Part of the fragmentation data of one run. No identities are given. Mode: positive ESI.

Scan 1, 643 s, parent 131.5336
79.000 272
79.018 40
88.005 999
97.010 92
100.014 44
111.021 50
115.964 139

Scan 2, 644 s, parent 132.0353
79.000 90
79.018 44
79.997 109
88.005 999
89.003 781
97.010 157
98.008 92
100.014 77
111.021 69
112.018 54
115.964 145
117.960 69
122.019 63

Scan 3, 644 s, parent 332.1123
267.843 81
285.853 509
290.066 999
303.864 41
308.869 595
308.900 43
332.111 41

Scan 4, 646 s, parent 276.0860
167.938 28
181.917 55
190.873 47
196.920 37
199.927 39
208.883 86
211.927 356
216.066 28
226.894 43
229.938 73
234.943 53
243.053 130
246.040 117
252.873 112
261.063 673
276.087 999

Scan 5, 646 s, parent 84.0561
56.050 361
84.056 999

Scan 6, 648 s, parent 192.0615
82.015 77
86.993 41
96.996 43
100.025 76
110.009 319
123.965 74
128.020 999
146.030 89
151.035 128
169.035 42

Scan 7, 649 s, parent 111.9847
79.997 172
88.005 109
89.003 999
98.008 133

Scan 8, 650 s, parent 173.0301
99.004 46
104.009 78
122.020 386
130.967 51
132.004 369
148.977 63
149.981 42
150.014 999
173.030 82

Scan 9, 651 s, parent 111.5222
79.000 189
79.997 105
88.005 999
89.003 640
97.010 130
98.008 81

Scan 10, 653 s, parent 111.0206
79.000 290
88.005 999
97.010 99

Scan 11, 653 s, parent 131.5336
79.000 141
88.005 999
97.010 184
111.021 41
115.964 160

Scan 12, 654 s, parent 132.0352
79.000 95
79.019 55
79.997 110
88.005 999
89.003 771
97.010 167
98.008 97
100.014 66
111.021 72
112.018 62
115.964 141
116.972 52
117.960 96
122.020 63

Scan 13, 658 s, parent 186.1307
61.011 408
75.027 211
77.006 65
79.022 173
84.960 64
93.037 185
100.968 59
107.053 97
114.956 57
117.980 99
127.094 144
128.951 88
134.049 70
144.957 54
145.104 312
163.115 999
182.235 56
186.131 110

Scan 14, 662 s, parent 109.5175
79.000 205
79.997 162
88.005 999
89.003 619
97.010 131
98.008 131

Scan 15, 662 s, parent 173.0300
99.004 44
104.009 75
122.019 375
130.967 47
132.004 347
148.977 60
149.978 45
150.014 999
173.030 97

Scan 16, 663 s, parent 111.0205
79.000 313
88.005 999
97.010 111

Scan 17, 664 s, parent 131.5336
79.000 225
88.005 999
97.010 73
111.020 65
115.964 166

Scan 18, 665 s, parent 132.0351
78.999 150
79.018 46
79.997 131
88.005 999
89.002 690
97.010 157
98.008 109
100.014 84
111.021 99
112.018 70
115.964 151
117.960 83
122.019 66

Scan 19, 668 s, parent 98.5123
52.570 888
59.589 862
62.694 973
75.465 919
83.361 999
88.707 954
95.505 918

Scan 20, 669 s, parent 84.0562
56.050 635
56.932 49
57.034 44
84.056 999

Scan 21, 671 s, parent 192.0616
82.014 67
86.993 41
96.996 47
100.025 53
110.009 285
118.984 42
123.964 67
128.019 999
146.030 97
151.035 141
169.035 41

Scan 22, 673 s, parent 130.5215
70.998 116
71.930 171
76.002 398
85.008 999
87.005 144
89.940 318
93.037 169
97.008 354
97.015 251
107.951 272
108.023 428
125.961 192
126.972 840
128.952 135

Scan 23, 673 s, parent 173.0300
89.940 41
99.004 49
104.009 62
122.019 442
128.951 42
130.967 55
132.004 376
148.977 59
149.980 51
150.014 999
173.030 93

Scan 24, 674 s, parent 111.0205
79.000 338
88.005 999
97.010 64

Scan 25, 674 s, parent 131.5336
79.000 245
88.005 999
97.010 125
111.020 60
115.964 130

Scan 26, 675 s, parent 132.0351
79.000 182
79.997 118
88.005 999
89.003 746
97.010 153
98.008 115
100.014 64
111.021 56
115.964 128
117.960 78

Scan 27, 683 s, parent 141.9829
59.931 81
100.957 125
118.968 999
141.984 159

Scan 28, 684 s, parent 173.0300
104.009 52
122.020 343
130.967 51
132.004 311
148.977 69
149.978 42
150.014 999
173.030 94

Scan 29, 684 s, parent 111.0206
79.000 333
88.005 999
97.010 87

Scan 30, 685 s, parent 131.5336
79.000 257
79.019 74
88.005 999
97.010 80
115.964 151

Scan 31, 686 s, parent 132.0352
79.000 176
79.997 102
88.005 999
89.003 622
97.010 136
98.008 72
100.014 57
111.021 94
112.018 70
115.965 140
116.972 41
117.960 72
122.020 40

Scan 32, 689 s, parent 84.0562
52.908 55
56.050 623
58.977 60
71.982 66
79.947 55
84.056 999

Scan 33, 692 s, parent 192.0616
82.014 77
100.025 65
110.009 328
118.984 47
123.965 83
128.020 999
146.030 97
151.035 163
169.034 50

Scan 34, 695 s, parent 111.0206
79.000 361
88.005 999
97.010 66

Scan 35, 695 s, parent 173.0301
89.940 49
99.004 49
104.009 64
122.020 405
128.951 77
130.967 66
131.970 54
132.004 349
148.977 102
149.980 59
150.014 999
173.030 116

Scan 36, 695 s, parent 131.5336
79.000 255
88.005 999
97.010 128
111.021 41
115.964 160

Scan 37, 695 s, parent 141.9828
59.931 156
100.957 120
118.968 999
141.984 182

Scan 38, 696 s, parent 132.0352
79.000 193
79.018 55
79.997 133
88.005 999
89.003 635
97.010 127
98.008 111
100.014 77
111.021 70
112.018 42
115.964 127
117.960 84

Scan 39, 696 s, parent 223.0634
81.071 43
95.086 45
96.973 45
121.101 43
140.962 72
149.024 118
158.970 183
170.114 79
176.981 470
181.987 119
187.148 44
199.950 55
199.997 999
207.033 94
216.206 44
223.064 322

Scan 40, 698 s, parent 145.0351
62.930 112
103.956 146
104.009 43
121.966 999
122.020 460
145.035 75

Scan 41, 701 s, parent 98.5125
56.050 999
57.045 775
70.066 837
81.071 974

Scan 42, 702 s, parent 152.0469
69.994 47
79.000 230
79.018 90
88.005 999
97.010 139
100.014 70
111.021 457
115.964 139
133.975 90
138.980 86

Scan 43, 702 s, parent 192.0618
82.014 58
96.996 50
100.025 76
110.009 304
123.965 67
128.019 999
146.030 139
151.035 137
151.112 51
169.034 54

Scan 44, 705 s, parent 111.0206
67.511 46
79.000 334
79.498 60
88.005 999
88.504 67
88.506 42
90.507 58
97.010 72
99.513 67

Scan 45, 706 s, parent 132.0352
79.000 242
79.997 168
88.005 999
89.002 959
97.010 188
98.008 66
100.014 106
111.021 83
112.018 75
115.964 148
116.972 46
117.960 110

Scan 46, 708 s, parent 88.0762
60.045 999
70.066 169
88.076 167

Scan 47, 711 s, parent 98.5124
57.045 999
81.071 809

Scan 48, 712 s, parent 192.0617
82.015 60
96.996 45
100.025 85
110.009 297
123.965 93
128.019 999
146.030 115
151.035 166
169.034 59

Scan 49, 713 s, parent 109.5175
79.000 195
79.997 123
88.005 999
89.003 643
97.010 125
98.008 65

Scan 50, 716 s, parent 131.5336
79.000 277
79.018 47
88.005 999
97.010 84
115.964 112

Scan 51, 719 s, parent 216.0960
57.071 77
62.045 47
121.898 48
126.955 103
133.930 999
151.941 961
165.959 58
171.149 58
174.957 294
174.976 336
192.967 61
192.987 76

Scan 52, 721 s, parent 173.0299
89.940 81
99.004 41
104.009 76
107.951 44
122.020 419
128.951 93
130.967 115
131.086 42
131.930 45
132.004 413
148.977 135
149.978 78
150.014 999
173.030 117

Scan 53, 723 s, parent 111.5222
79.000 194
79.997 138
88.005 999
89.003 658
97.010 134
98.008 74

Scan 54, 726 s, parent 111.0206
79.000 362
79.498 45
88.005 999
88.504 59
97.010 109
99.513 100

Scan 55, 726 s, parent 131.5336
79.000 217
88.005 999
97.010 120
111.020 42
115.964 146

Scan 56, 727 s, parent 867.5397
169.059 71
298.198 46
299.185 64
316.212 137
317.195 61
324.217 65
332.208 66
342.228 80
366.228 120
383.255 128
384.238 355
401.265 170
427.258 162
445.268 999

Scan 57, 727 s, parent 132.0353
79.000 139
79.997 144
88.005 999
89.003 650
97.010 163
98.008 82
100.014 86
111.021 125
112.018 77
115.964 156
116.972 43
117.960 120

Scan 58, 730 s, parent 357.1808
297.159 144
300.110 238
315.134 999
357.181 60

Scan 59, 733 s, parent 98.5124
56.050 545
57.045 999

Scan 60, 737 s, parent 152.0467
69.994 40
79.000 233
79.018 90
88.005 999
97.010 128
100.014 92
111.021 456
115.964 121
133.975 88
138.980 103

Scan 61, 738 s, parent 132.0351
79.000 141
79.997 135
88.005 999
89.003 858
97.010 129
98.008 108
100.014 61
111.021 79
112.018 89
115.964 162

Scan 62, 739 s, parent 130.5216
62.920 116
71.050 110
73.043 94
76.002 417
77.999 227
85.007 999
93.037 154
97.016 124
107.852 111
107.951 145
108.023 599
113.964 126
126.972 882

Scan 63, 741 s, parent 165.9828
84.012 275
102.022 611
115.964 112
120.033 195
121.987 69
124.957 71
124.978 64
125.038 173
130.992 44
137.015 50
142.967 999
165.983 161

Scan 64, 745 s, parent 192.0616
82.014 57
96.996 76
100.025 54
110.009 245
123.965 83
128.020 999
146.030 110
151.035 177
169.035 52

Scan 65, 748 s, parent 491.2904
58.042 41
72.081 286
177.943 43
202.214 42
216.122 47
216.135 122
261.256 47
407.197 999
409.347 47
411.170 76
422.219 142
491.291 976

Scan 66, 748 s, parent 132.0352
79.000 220
79.997 126
88.005 999
89.003 643
97.010 105
98.008 103
100.014 75
111.021 71
112.018 63
115.964 137
116.972 48
117.960 84

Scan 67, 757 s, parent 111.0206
77.999 59
79.000 294
88.005 999
97.010 102

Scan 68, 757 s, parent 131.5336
79.000 278
88.005 999
97.010 92
111.020 52
115.964 153

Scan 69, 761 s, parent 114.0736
62.025 349
71.030 999
72.938 105
73.047 175
79.055 44
81.996 335
90.948 53
91.001 404
91.058 155
94.046 46
96.081 44
100.006 44

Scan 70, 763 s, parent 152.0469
79.000 213
79.018 80
88.005 999
97.010 133
100.014 72
111.021 510
115.964 121
133.975 87
138.980 91

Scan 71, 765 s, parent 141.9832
59.931 103
100.957 117
118.968 999
141.983 98

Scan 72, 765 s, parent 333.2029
69.086 45
154.168 46
189.006 51
214.044 45
265.096 58
268.850 65
286.853 140
291.866 192
297.158 52
298.160 45
309.871 195
333.203 999

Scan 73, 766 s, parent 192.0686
82.015 75
96.996 73
100.025 74
110.009 353
118.984 51
123.965 83
128.020 999
146.030 137
150.022 43
151.035 180
169.035 43
192.069 260

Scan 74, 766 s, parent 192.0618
68.983 43
82.014 77
96.996 65
100.025 68
110.009 299
123.965 74
128.020 999
146.030 137
151.035 150
169.035 51

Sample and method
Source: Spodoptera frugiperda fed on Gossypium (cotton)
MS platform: Q Exactive
Preparation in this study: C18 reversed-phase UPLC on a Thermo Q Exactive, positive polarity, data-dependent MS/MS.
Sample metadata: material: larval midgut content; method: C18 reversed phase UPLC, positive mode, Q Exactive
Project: Massive Cotton pos gutcontent faeces
Accession: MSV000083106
